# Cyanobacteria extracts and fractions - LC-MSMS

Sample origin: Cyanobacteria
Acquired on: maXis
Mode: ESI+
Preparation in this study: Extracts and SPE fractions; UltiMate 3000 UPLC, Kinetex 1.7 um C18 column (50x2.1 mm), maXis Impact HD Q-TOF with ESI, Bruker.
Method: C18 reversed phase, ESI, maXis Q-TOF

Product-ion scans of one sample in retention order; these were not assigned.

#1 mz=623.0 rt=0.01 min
[394.0, 15.8%]
[414.0, 11.2%]
[416.0, 11.2%]
[456.0, 16.9%]
[476.0, 18.8%]
[478.0, 30.1%]
[540.0, 86.6%]
[541.0, 9.3%]
[558.0, 25.9%]
[623.0, 100.0%]

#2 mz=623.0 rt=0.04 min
[331.9, 9.8%]
[394.0, 19.1%]
[414.0, 10.9%]
[416.0, 13.0%]
[456.0, 15.5%]
[476.0, 16.3%]
[478.0, 32.7%]
[540.0, 87.7%]
[558.0, 26.7%]
[623.0, 100.0%]

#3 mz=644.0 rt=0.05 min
[319.4, 4.9%]
[360.8, 5.4%]
[582.0, 7.0%]
[602.0, 5.4%]
[602.0, 27.7%]
[603.0, 5.2%]
[622.0, 10.1%]
[644.0, 100.0%]

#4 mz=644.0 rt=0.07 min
[325.2, 9.0%]
[327.2, 7.7%]
[337.5, 5.7%]
[582.0, 11.1%]
[602.0, 26.2%]
[603.0, 5.3%]
[622.0, 11.0%]
[644.0, 100.0%]

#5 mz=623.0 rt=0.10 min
[394.0, 19.9%]
[414.0, 11.7%]
[416.0, 12.0%]
[456.0, 16.9%]
[476.0, 19.9%]
[478.0, 31.6%]
[540.0, 84.4%]
[541.0, 10.4%]
[558.0, 30.5%]
[623.0, 100.0%]

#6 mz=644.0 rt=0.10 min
[297.5, 5.2%]
[387.2, 3.9%]
[473.3, 4.8%]
[540.0, 5.2%]
[582.0, 4.8%]
[602.0, 23.6%]
[622.0, 7.1%]
[638.0, 4.3%]
[644.0, 100.0%]

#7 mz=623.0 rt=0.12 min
[394.0, 17.4%]
[414.0, 12.2%]
[416.0, 10.3%]
[456.0, 15.6%]
[476.0, 18.2%]
[478.0, 27.0%]
[540.0, 81.4%]
[541.0, 8.7%]
[558.0, 27.5%]
[623.0, 100.0%]

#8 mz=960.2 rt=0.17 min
[339.2, 63.8%]
[340.2, 12.8%]
[341.2, 22.1%]
[342.2, 9.7%]
[343.2, 4.8%]
[357.2, 11.0%]
[622.0, 5.4%]
[644.0, 100.0%]
[645.0, 12.9%]

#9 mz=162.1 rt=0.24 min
[66.0, 17.4%]
[79.0, 24.7%]
[80.0, 20.7%]
[81.0, 95.3%]
[82.0, 19.3%]
[88.0, 9.1%]
[88.0, 14.7%]
[100.0, 8.4%]
[160.1, 37.5%]
[162.1, 100.0%]

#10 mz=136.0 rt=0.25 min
[92.0, 21.7%]
[94.0, 6.5%]
[95.0, 6.4%]
[108.5, 4.4%]
[109.0, 4.5%]
[110.0, 15.4%]
[119.0, 100.0%]
[120.0, 7.1%]
[136.0, 43.7%]

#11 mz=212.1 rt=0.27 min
[86.0, 16.4%]
[95.0, 30.3%]
[99.5, 25.8%]
[107.0, 14.0%]
[108.5, 74.9%]
[116.0, 66.2%]
[117.5, 100.0%]
[125.0, 45.1%]
[136.0, 49.1%]
[146.0, 23.1%]

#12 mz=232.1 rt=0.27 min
[74.9, 5.3%]
[135.0, 7.6%]
[140.5, 3.7%]
[152.0, 4.4%]
[152.9, 5.9%]
[162.5, 3.7%]
[167.0, 4.3%]
[170.9, 7.0%]
[196.1, 13.6%]
[232.1, 100.0%]

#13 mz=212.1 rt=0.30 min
[86.0, 16.4%]
[95.0, 24.4%]
[99.5, 12.8%]
[107.0, 18.5%]
[108.5, 64.2%]
[116.0, 100.0%]
[117.5, 97.0%]
[125.0, 44.3%]
[136.0, 23.5%]
[146.0, 16.3%]

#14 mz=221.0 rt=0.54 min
[127.9, 14.2%]
[134.9, 9.4%]
[141.0, 8.9%]
[143.0, 38.9%]
[144.0, 7.4%]
[146.0, 34.3%]
[159.0, 22.9%]
[161.0, 100.0%]
[179.0, 7.1%]
[206.0, 8.9%]

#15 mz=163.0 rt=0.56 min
[79.0, 10.8%]
[81.0, 11.7%]
[84.9, 100.0%]
[102.9, 9.3%]
[114.9, 5.1%]
[115.5, 5.2%]
[116.5, 9.3%]
[116.9, 7.3%]
[134.9, 10.9%]
[152.9, 5.5%]

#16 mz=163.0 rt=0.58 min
[84.9, 100.0%]
[102.9, 17.2%]
[116.9, 13.3%]
[123.0, 8.0%]
[124.0, 11.0%]
[125.5, 8.0%]
[134.9, 38.2%]
[135.0, 8.1%]
[150.9, 9.1%]
[152.9, 6.1%]

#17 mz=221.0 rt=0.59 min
[123.0, 5.5%]
[127.9, 10.9%]
[134.9, 16.8%]
[141.0, 11.3%]
[143.0, 33.4%]
[144.0, 14.4%]
[146.0, 35.0%]
[159.0, 35.6%]
[161.0, 100.0%]
[179.0, 6.4%]

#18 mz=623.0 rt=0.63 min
[331.9, 10.2%]
[394.0, 18.0%]
[414.0, 13.0%]
[416.0, 10.7%]
[456.0, 19.0%]
[476.0, 19.8%]
[478.0, 33.0%]
[540.0, 78.1%]
[558.0, 30.5%]
[623.0, 100.0%]

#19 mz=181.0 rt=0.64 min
[101.0, 100.0%]
[103.0, 10.7%]
[110.0, 20.7%]
[124.0, 16.8%]
[132.5, 11.6%]
[134.9, 11.3%]
[140.0, 10.1%]
[144.0, 24.6%]
[146.0, 10.4%]
[159.0, 57.3%]

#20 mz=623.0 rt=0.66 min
[394.0, 18.5%]
[414.0, 10.7%]
[416.0, 10.1%]
[456.0, 15.5%]
[476.0, 19.2%]
[478.0, 29.9%]
[540.0, 78.2%]
[541.0, 9.1%]
[558.0, 27.9%]
[623.0, 100.0%]

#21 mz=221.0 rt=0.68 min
[123.0, 6.8%]
[127.9, 21.2%]
[134.9, 20.3%]
[141.0, 11.4%]
[143.0, 34.4%]
[144.0, 14.3%]
[146.0, 36.7%]
[159.0, 46.6%]
[161.0, 100.0%]
[221.0, 6.7%]

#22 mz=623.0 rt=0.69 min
[331.9, 10.0%]
[394.0, 22.5%]
[414.0, 12.8%]
[416.0, 12.2%]
[456.0, 18.6%]
[476.0, 20.2%]
[478.0, 34.4%]
[540.0, 85.5%]
[558.0, 28.6%]
[623.0, 100.0%]

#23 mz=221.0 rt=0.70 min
[123.0, 8.8%]
[127.9, 12.2%]
[134.9, 23.7%]
[141.0, 13.2%]
[143.0, 34.1%]
[144.0, 14.3%]
[146.0, 31.7%]
[159.0, 32.6%]
[161.0, 100.0%]
[221.0, 8.9%]

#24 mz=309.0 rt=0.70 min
[101.0, 10.7%]
[137.0, 86.0%]
[152.9, 100.0%]
[154.9, 34.3%]
[155.0, 48.6%]
[170.9, 88.0%]
[172.9, 15.7%]
[173.0, 16.8%]
[188.9, 37.7%]
[249.0, 11.1%]

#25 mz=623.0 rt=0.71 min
[394.0, 19.5%]
[414.0, 12.0%]
[416.0, 12.7%]
[456.0, 16.9%]
[476.0, 17.7%]
[478.0, 33.0%]
[540.0, 86.8%]
[541.0, 12.2%]
[558.0, 28.1%]
[623.0, 100.0%]

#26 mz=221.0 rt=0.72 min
[125.9, 8.4%]
[127.9, 22.1%]
[134.9, 25.3%]
[141.0, 19.8%]
[143.0, 35.6%]
[144.0, 17.2%]
[146.0, 40.9%]
[159.0, 33.5%]
[161.0, 100.0%]
[206.0, 8.8%]

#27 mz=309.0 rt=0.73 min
[74.9, 15.3%]
[137.0, 71.9%]
[152.9, 100.0%]
[154.9, 34.1%]
[155.0, 44.5%]
[170.9, 73.2%]
[172.9, 27.3%]
[173.0, 13.9%]
[188.9, 51.5%]
[230.9, 14.5%]

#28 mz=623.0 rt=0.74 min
[331.9, 11.1%]
[394.0, 19.7%]
[414.0, 13.3%]
[416.0, 12.7%]
[456.0, 17.3%]
[476.0, 17.3%]
[478.0, 32.1%]
[540.0, 85.5%]
[558.0, 30.4%]
[623.0, 100.0%]

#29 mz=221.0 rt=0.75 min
[125.9, 10.6%]
[127.9, 13.3%]
[134.9, 26.5%]
[141.0, 9.3%]
[143.0, 37.9%]
[144.0, 12.7%]
[146.0, 34.4%]
[159.0, 49.2%]
[161.0, 100.0%]
[221.0, 8.5%]

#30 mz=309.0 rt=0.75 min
[74.9, 13.4%]
[137.0, 57.8%]
[152.9, 100.0%]
[154.9, 15.0%]
[155.0, 45.1%]
[170.9, 82.1%]
[172.9, 23.7%]
[173.0, 12.8%]
[188.9, 39.2%]
[190.9, 11.3%]

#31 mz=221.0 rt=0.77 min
[125.9, 9.6%]
[127.9, 12.5%]
[134.9, 18.5%]
[141.0, 11.4%]
[143.0, 26.4%]
[144.0, 9.4%]
[146.0, 35.4%]
[159.0, 37.8%]
[161.0, 100.0%]
[179.0, 7.0%]

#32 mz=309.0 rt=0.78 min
[137.0, 68.8%]
[152.9, 100.0%]
[154.9, 19.9%]
[155.0, 31.6%]
[170.9, 68.7%]
[172.9, 25.8%]
[173.0, 15.9%]
[188.9, 36.2%]
[190.9, 22.7%]
[230.9, 17.0%]

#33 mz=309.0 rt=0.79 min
[74.9, 14.5%]
[137.0, 62.6%]
[152.9, 100.0%]
[154.9, 40.5%]
[155.0, 44.0%]
[170.9, 66.9%]
[172.9, 24.4%]
[173.0, 11.1%]
[188.9, 38.7%]
[190.9, 15.8%]

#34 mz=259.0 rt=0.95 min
[79.0, 4.5%]
[102.9, 4.4%]
[134.9, 100.0%]
[135.9, 5.7%]
[136.9, 6.5%]
[150.9, 18.2%]
[152.9, 42.6%]
[178.9, 8.1%]
[196.9, 10.0%]
[198.9, 5.0%]

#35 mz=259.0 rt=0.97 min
[134.9, 100.0%]
[135.9, 5.7%]
[136.9, 8.3%]
[150.9, 11.7%]
[152.9, 18.9%]
[163.0, 4.3%]
[168.9, 8.4%]
[178.9, 12.0%]
[196.9, 8.5%]

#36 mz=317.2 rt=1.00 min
[84.9, 30.4%]
[102.9, 4.8%]
[163.0, 100.0%]
[181.0, 75.8%]
[199.0, 24.1%]
[241.0, 8.5%]

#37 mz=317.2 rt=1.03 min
[84.9, 31.7%]
[163.0, 100.0%]
[181.0, 78.0%]
[199.0, 16.3%]
[241.0, 5.3%]

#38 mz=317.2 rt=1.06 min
[84.9, 28.8%]
[102.9, 5.4%]
[163.0, 100.0%]
[181.0, 77.2%]
[199.0, 21.8%]
[241.0, 8.9%]

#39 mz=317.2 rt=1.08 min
[84.9, 27.2%]
[107.1, 4.4%]
[163.0, 100.0%]
[181.0, 79.2%]
[199.0, 20.6%]
[241.0, 4.1%]

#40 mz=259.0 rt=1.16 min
[79.0, 5.6%]
[89.9, 4.3%]
[134.9, 100.0%]
[135.9, 6.0%]
[136.9, 4.5%]
[150.9, 13.1%]
[152.9, 18.7%]
[168.9, 7.4%]
[178.9, 10.4%]
[196.9, 5.7%]

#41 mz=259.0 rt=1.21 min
[79.0, 7.1%]
[134.9, 100.0%]
[135.9, 5.6%]
[136.9, 4.5%]
[150.9, 14.0%]
[152.9, 27.5%]
[161.0, 4.6%]
[168.9, 5.3%]
[178.9, 20.6%]
[196.9, 5.8%]

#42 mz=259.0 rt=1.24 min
[101.9, 5.0%]
[134.9, 100.0%]
[136.9, 11.5%]
[150.9, 15.5%]
[152.9, 21.6%]
[178.9, 16.3%]
[196.9, 5.9%]

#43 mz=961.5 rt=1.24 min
[158.1, 29.2%]
[243.1, 28.3%]
[259.1, 44.4%]
[268.1, 42.8%]
[324.1, 31.8%]
[339.2, 55.7%]
[341.2, 30.9%]
[420.2, 51.4%]
[425.2, 73.8%]
[644.0, 100.0%]

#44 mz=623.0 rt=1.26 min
[331.9, 8.9%]
[394.0, 18.6%]
[414.0, 10.5%]
[416.0, 9.5%]
[456.0, 14.7%]
[476.0, 18.0%]
[478.0, 31.9%]
[540.0, 86.5%]
[558.0, 24.8%]
[623.0, 100.0%]

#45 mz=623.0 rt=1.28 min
[331.9, 9.7%]
[394.0, 18.7%]
[414.0, 11.2%]
[416.0, 10.9%]
[456.0, 14.7%]
[476.0, 17.1%]
[478.0, 29.6%]
[540.0, 78.3%]
[558.0, 26.5%]
[623.0, 100.0%]

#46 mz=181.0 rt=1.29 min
[72.9, 9.5%]
[97.9, 15.1%]
[101.0, 100.0%]
[103.0, 12.0%]
[113.9, 12.1%]
[123.0, 9.9%]
[134.9, 12.9%]
[144.0, 11.1%]
[146.0, 12.2%]
[159.0, 34.6%]

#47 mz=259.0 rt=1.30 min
[79.0, 11.6%]
[89.9, 5.5%]
[134.9, 100.0%]
[136.9, 8.9%]
[150.9, 12.1%]
[152.9, 30.2%]
[168.9, 4.3%]
[178.9, 9.1%]
[196.9, 5.5%]

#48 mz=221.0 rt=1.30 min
[123.0, 8.3%]
[127.9, 10.2%]
[134.9, 36.4%]
[141.0, 22.6%]
[143.0, 32.5%]
[144.0, 13.6%]
[146.0, 34.6%]
[159.0, 43.9%]
[161.0, 100.0%]
[164.0, 7.3%]

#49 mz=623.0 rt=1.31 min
[331.9, 10.2%]
[394.0, 17.9%]
[414.0, 13.4%]
[416.0, 10.2%]
[456.0, 16.5%]
[476.0, 17.8%]
[478.0, 33.3%]
[540.0, 86.1%]
[558.0, 26.3%]
[623.0, 100.0%]

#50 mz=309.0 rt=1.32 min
[74.9, 10.1%]
[137.0, 73.8%]
[152.9, 94.9%]
[154.9, 35.4%]
[155.0, 37.3%]
[170.9, 100.0%]
[172.9, 18.2%]
[173.0, 17.2%]
[188.9, 34.2%]
[190.9, 11.6%]

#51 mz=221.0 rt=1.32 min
[123.0, 13.1%]
[127.9, 12.4%]
[134.9, 36.7%]
[143.0, 39.9%]
[144.0, 24.3%]
[146.0, 69.3%]
[152.9, 12.0%]
[159.0, 54.2%]
[161.0, 100.0%]
[221.0, 12.5%]

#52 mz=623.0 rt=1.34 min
[331.9, 10.3%]
[394.0, 19.1%]
[414.0, 13.0%]
[416.0, 12.2%]
[456.0, 17.2%]
[476.0, 17.4%]
[478.0, 33.1%]
[540.0, 88.4%]
[558.0, 29.8%]
[623.0, 100.0%]

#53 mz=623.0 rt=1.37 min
[394.0, 18.7%]
[414.0, 12.0%]
[416.0, 12.2%]
[456.0, 15.6%]
[476.0, 18.9%]
[478.0, 31.6%]
[540.0, 86.3%]
[541.0, 11.2%]
[558.0, 26.3%]
[623.0, 100.0%]

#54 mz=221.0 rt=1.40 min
[123.0, 10.7%]
[127.9, 13.9%]
[134.9, 27.4%]
[141.0, 14.4%]
[143.0, 35.8%]
[144.0, 15.5%]
[146.0, 33.9%]
[159.0, 31.4%]
[161.0, 100.0%]
[206.0, 10.5%]

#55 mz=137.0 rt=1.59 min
[79.0, 17.4%]
[86.0, 46.1%]
[95.0, 100.0%]
[99.5, 13.8%]
[104.0, 42.1%]
[107.0, 14.0%]
[108.5, 48.4%]
[116.0, 23.3%]
[117.5, 89.6%]
[125.0, 16.7%]

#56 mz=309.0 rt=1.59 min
[74.9, 23.0%]
[136.9, 83.9%]
[152.9, 71.8%]
[154.9, 27.4%]
[155.0, 47.6%]
[170.9, 100.0%]
[172.9, 23.5%]
[173.0, 13.9%]
[188.9, 55.2%]
[230.9, 16.0%]

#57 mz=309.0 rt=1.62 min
[74.9, 12.6%]
[137.0, 85.2%]
[152.9, 100.0%]
[154.9, 39.0%]
[155.0, 42.7%]
[170.9, 71.0%]
[172.9, 26.4%]
[173.0, 20.1%]
[188.9, 34.0%]
[190.9, 12.5%]

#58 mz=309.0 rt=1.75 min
[74.9, 11.3%]
[136.9, 85.5%]
[152.9, 49.3%]
[154.9, 24.4%]
[155.0, 71.8%]
[170.9, 100.0%]
[172.9, 29.9%]
[173.0, 21.1%]
[188.9, 35.3%]
[249.0, 18.7%]

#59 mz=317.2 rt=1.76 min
[84.9, 32.1%]
[102.9, 4.4%]
[119.1, 6.5%]
[163.0, 100.0%]
[181.0, 77.8%]
[199.0, 31.2%]
[241.0, 9.5%]
[259.0, 4.1%]

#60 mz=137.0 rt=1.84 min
[68.0, 18.3%]
[77.0, 23.7%]
[79.0, 31.8%]
[86.0, 60.9%]
[95.0, 100.0%]
[99.5, 17.0%]
[104.0, 27.8%]
[108.5, 49.2%]
[116.0, 33.3%]
[117.5, 94.6%]

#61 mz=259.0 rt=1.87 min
[79.0, 18.8%]
[134.9, 100.0%]
[135.9, 9.8%]
[136.9, 13.7%]
[150.9, 22.8%]
[152.9, 33.2%]
[153.9, 9.6%]
[168.9, 13.3%]
[178.9, 11.4%]
[196.9, 12.8%]

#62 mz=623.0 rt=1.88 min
[331.9, 12.1%]
[394.0, 20.5%]
[414.0, 13.0%]
[416.0, 13.3%]
[456.0, 16.4%]
[476.0, 18.5%]
[478.0, 32.3%]
[540.0, 85.0%]
[558.0, 27.8%]
[623.0, 100.0%]

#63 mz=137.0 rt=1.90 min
[79.0, 17.0%]
[86.0, 37.9%]
[95.0, 100.0%]
[99.5, 16.8%]
[104.0, 13.2%]
[108.5, 66.7%]
[116.0, 39.1%]
[117.5, 82.7%]
[125.0, 35.3%]
[126.5, 24.0%]

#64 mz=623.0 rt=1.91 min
[331.9, 8.3%]
[394.0, 20.0%]
[414.0, 10.3%]
[416.0, 9.4%]
[456.0, 15.8%]
[476.0, 18.2%]
[478.0, 33.1%]
[540.0, 82.2%]
[558.0, 28.4%]
[623.0, 100.0%]

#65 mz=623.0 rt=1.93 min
[394.0, 17.9%]
[414.0, 11.4%]
[416.0, 9.5%]
[456.0, 16.0%]
[476.0, 19.4%]
[478.0, 28.1%]
[540.0, 87.0%]
[541.0, 10.8%]
[558.0, 28.1%]
[623.0, 100.0%]

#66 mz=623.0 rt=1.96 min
[331.9, 11.1%]
[394.0, 18.4%]
[414.0, 11.9%]
[416.0, 10.5%]
[456.0, 16.8%]
[476.0, 18.7%]
[478.0, 32.7%]
[540.0, 83.0%]
[558.0, 26.4%]
[623.0, 100.0%]

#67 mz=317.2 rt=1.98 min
[84.9, 30.6%]
[135.0, 4.1%]
[163.0, 100.0%]
[181.0, 77.1%]
[199.0, 22.8%]
[241.0, 6.5%]

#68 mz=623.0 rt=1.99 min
[331.9, 12.4%]
[394.0, 19.3%]
[414.0, 11.0%]
[416.0, 10.3%]
[456.0, 16.9%]
[476.0, 19.1%]
[478.0, 32.6%]
[540.0, 86.3%]
[558.0, 28.1%]
[623.0, 100.0%]

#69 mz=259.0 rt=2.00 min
[79.0, 9.1%]
[84.9, 5.4%]
[134.9, 100.0%]
[137.0, 5.9%]
[150.9, 9.8%]
[152.9, 44.7%]
[163.0, 5.9%]
[168.9, 5.3%]
[178.9, 12.0%]
[196.9, 11.2%]

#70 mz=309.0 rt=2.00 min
[137.0, 100.0%]
[152.9, 91.0%]
[154.9, 30.6%]
[155.0, 70.0%]
[170.9, 63.2%]
[172.9, 17.9%]
[173.0, 15.8%]
[188.9, 44.8%]
[190.9, 19.8%]
[230.9, 15.9%]

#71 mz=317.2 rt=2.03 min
[84.9, 31.3%]
[163.0, 100.0%]
[181.0, 87.0%]
[199.0, 22.6%]
[241.0, 7.9%]

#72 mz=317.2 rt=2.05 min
[84.9, 22.9%]
[131.1, 4.1%]
[163.0, 100.0%]
[181.0, 74.4%]
[199.0, 21.5%]
[241.0, 6.9%]

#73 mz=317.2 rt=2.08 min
[84.9, 22.2%]
[119.1, 4.2%]
[135.0, 4.3%]
[157.1, 5.5%]
[163.0, 100.0%]
[181.0, 84.3%]
[199.0, 20.3%]
[241.0, 8.2%]

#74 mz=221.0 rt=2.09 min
[134.9, 36.7%]
[141.0, 19.0%]
[143.0, 14.7%]
[144.0, 12.3%]
[144.9, 10.3%]
[146.0, 41.6%]
[152.9, 17.7%]
[159.0, 34.8%]
[161.0, 100.0%]
[206.0, 11.2%]

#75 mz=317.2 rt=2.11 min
[84.9, 35.4%]
[135.0, 4.5%]
[161.1, 4.3%]
[163.0, 100.0%]
[181.0, 67.7%]
[199.0, 22.7%]
[241.0, 7.8%]

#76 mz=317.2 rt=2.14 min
[84.9, 36.6%]
[145.1, 4.2%]
[161.1, 6.8%]
[163.0, 100.0%]
[181.0, 79.9%]
[199.0, 25.5%]
[241.0, 7.7%]

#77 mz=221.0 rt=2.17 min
[84.9, 15.5%]
[123.0, 8.6%]
[127.9, 10.9%]
[134.9, 42.0%]
[143.0, 32.7%]
[144.0, 15.1%]
[146.0, 14.9%]
[152.9, 14.1%]
[159.0, 33.8%]
[161.0, 100.0%]

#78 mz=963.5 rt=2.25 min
[243.1, 27.4%]
[243.1, 31.8%]
[268.1, 41.9%]
[308.1, 30.0%]
[326.2, 26.5%]
[409.2, 100.0%]
[420.2, 41.4%]
[644.0, 23.6%]
[669.3, 29.9%]
[846.4, 33.9%]

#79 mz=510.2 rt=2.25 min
[150.1, 100.0%]
[275.6, 13.7%]
[308.1, 44.5%]
[309.1, 17.1%]
[451.7, 16.8%]
[452.2, 14.3%]
[489.2, 25.3%]
[501.2, 39.1%]
[501.7, 14.4%]
[510.2, 27.5%]

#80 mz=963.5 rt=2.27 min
[243.1, 43.0%]
[243.1, 39.0%]
[268.1, 48.4%]
[308.1, 29.1%]
[326.2, 31.7%]
[391.2, 24.5%]
[409.2, 100.0%]
[420.2, 56.3%]
[644.0, 28.9%]
[846.4, 37.0%]

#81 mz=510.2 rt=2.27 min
[150.1, 100.0%]
[151.1, 14.0%]
[308.1, 48.5%]
[309.1, 21.1%]
[451.7, 22.5%]
[489.2, 31.5%]
[501.2, 53.4%]
[501.7, 19.0%]
[502.2, 12.1%]
[510.2, 48.9%]

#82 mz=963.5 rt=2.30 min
[243.1, 32.4%]
[243.1, 27.9%]
[268.1, 50.3%]
[308.1, 25.8%]
[409.2, 100.0%]
[410.2, 23.2%]
[420.2, 43.9%]
[644.0, 22.9%]
[669.3, 28.2%]
[846.4, 38.4%]

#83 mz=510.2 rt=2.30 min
[150.1, 100.0%]
[308.1, 76.0%]
[309.1, 18.7%]
[363.1, 14.2%]
[451.7, 12.1%]
[452.2, 15.2%]
[489.2, 29.1%]
[501.2, 50.0%]
[501.7, 25.3%]
[510.2, 53.5%]

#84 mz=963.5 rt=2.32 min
[243.1, 27.2%]
[268.1, 35.0%]
[308.1, 31.6%]
[326.2, 30.0%]
[409.2, 100.0%]
[410.2, 23.3%]
[420.2, 57.6%]
[644.0, 21.1%]
[669.3, 22.8%]
[846.4, 30.2%]

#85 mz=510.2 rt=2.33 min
[150.1, 100.0%]
[289.1, 25.3%]
[308.1, 61.2%]
[309.1, 25.0%]
[363.1, 32.3%]
[451.7, 35.9%]
[489.2, 23.1%]
[501.2, 66.7%]
[501.7, 53.9%]
[510.2, 53.3%]

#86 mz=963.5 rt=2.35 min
[243.1, 34.2%]
[243.1, 33.0%]
[268.1, 44.8%]
[326.2, 17.8%]
[409.2, 100.0%]
[410.2, 18.6%]
[420.2, 55.3%]
[644.0, 23.6%]
[669.3, 26.6%]
[846.4, 28.6%]

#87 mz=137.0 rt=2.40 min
[79.0, 20.6%]
[86.0, 52.8%]
[87.5, 16.9%]
[95.0, 100.0%]
[96.5, 21.7%]
[99.5, 13.3%]
[104.0, 33.0%]
[108.5, 36.8%]
[116.0, 13.2%]
[117.5, 44.4%]

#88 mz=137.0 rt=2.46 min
[77.0, 17.4%]
[79.0, 11.5%]
[86.0, 39.8%]
[95.0, 100.0%]
[99.5, 27.0%]
[104.0, 29.9%]
[108.5, 60.9%]
[116.0, 31.9%]
[117.5, 89.6%]
[125.0, 21.7%]

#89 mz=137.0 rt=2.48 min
[77.0, 19.5%]
[86.0, 50.2%]
[95.0, 100.0%]
[99.5, 26.2%]
[104.0, 24.9%]
[108.5, 68.5%]
[109.0, 14.9%]
[116.0, 35.8%]
[117.5, 84.2%]
[125.0, 21.6%]

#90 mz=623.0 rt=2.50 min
[331.9, 10.4%]
[394.0, 17.4%]
[414.0, 13.3%]
[416.0, 11.9%]
[456.0, 17.9%]
[476.0, 20.5%]
[478.0, 35.8%]
[540.0, 90.1%]
[558.0, 29.8%]
[623.0, 100.0%]

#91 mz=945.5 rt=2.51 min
[243.1, 28.3%]
[243.1, 27.7%]
[268.1, 60.9%]
[308.1, 29.3%]
[326.1, 23.1%]
[409.2, 100.0%]
[410.2, 19.4%]
[420.2, 45.8%]
[503.2, 24.6%]
[828.4, 23.1%]

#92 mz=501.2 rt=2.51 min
[150.1, 100.0%]
[280.1, 16.5%]
[308.1, 52.3%]
[309.1, 18.0%]
[340.1, 16.0%]
[354.1, 15.7%]
[442.7, 13.7%]
[492.2, 29.8%]
[492.7, 17.1%]
[501.2, 35.0%]

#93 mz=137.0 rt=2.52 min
[77.0, 23.2%]
[79.0, 27.6%]
[86.0, 60.4%]
[87.5, 27.4%]
[95.0, 100.0%]
[104.0, 35.3%]
[108.5, 45.6%]
[116.0, 42.4%]
[117.5, 73.1%]
[125.0, 38.6%]

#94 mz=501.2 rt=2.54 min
[150.1, 100.0%]
[280.1, 15.9%]
[308.1, 79.0%]
[309.1, 27.4%]
[340.1, 15.6%]
[354.1, 16.0%]
[442.7, 15.8%]
[492.2, 44.8%]
[492.7, 28.5%]
[501.2, 40.0%]

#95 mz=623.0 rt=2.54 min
[394.0, 16.5%]
[414.0, 10.0%]
[416.0, 9.3%]
[456.0, 15.0%]
[476.0, 14.8%]
[478.0, 32.8%]
[540.0, 84.3%]
[541.0, 8.5%]
[558.0, 27.8%]
[623.0, 100.0%]

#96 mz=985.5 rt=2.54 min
[268.1, 2.9%]
[420.2, 1.9%]
[543.2, 1.9%]
[709.3, 1.9%]
[868.4, 4.3%]
[869.4, 2.4%]
[967.5, 29.2%]
[968.5, 16.4%]
[969.5, 4.2%]
[985.5, 100.0%]

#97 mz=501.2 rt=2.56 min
[150.1, 100.0%]
[280.1, 16.6%]
[308.1, 79.8%]
[309.1, 17.1%]
[340.1, 10.9%]
[354.1, 16.6%]
[442.7, 21.8%]
[492.2, 40.6%]
[492.7, 34.7%]
[501.2, 25.6%]

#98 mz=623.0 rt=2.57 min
[394.0, 16.3%]
[414.0, 10.5%]
[416.0, 11.3%]
[456.0, 15.5%]
[476.0, 15.6%]
[478.0, 29.6%]
[540.0, 81.8%]
[541.0, 7.8%]
[558.0, 24.0%]
[623.0, 100.0%]

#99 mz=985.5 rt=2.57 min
[268.1, 2.8%]
[409.2, 2.6%]
[420.2, 2.4%]
[453.2, 2.2%]
[868.4, 5.0%]
[869.4, 2.7%]
[967.5, 28.1%]
[968.5, 11.8%]
[969.5, 4.8%]
[985.5, 100.0%]

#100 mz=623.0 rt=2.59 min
[331.9, 10.2%]
[394.0, 18.0%]
[414.0, 10.7%]
[416.0, 12.6%]
[456.0, 16.5%]
[476.0, 18.6%]
[478.0, 29.7%]
[540.0, 83.5%]
[558.0, 27.4%]
[623.0, 100.0%]
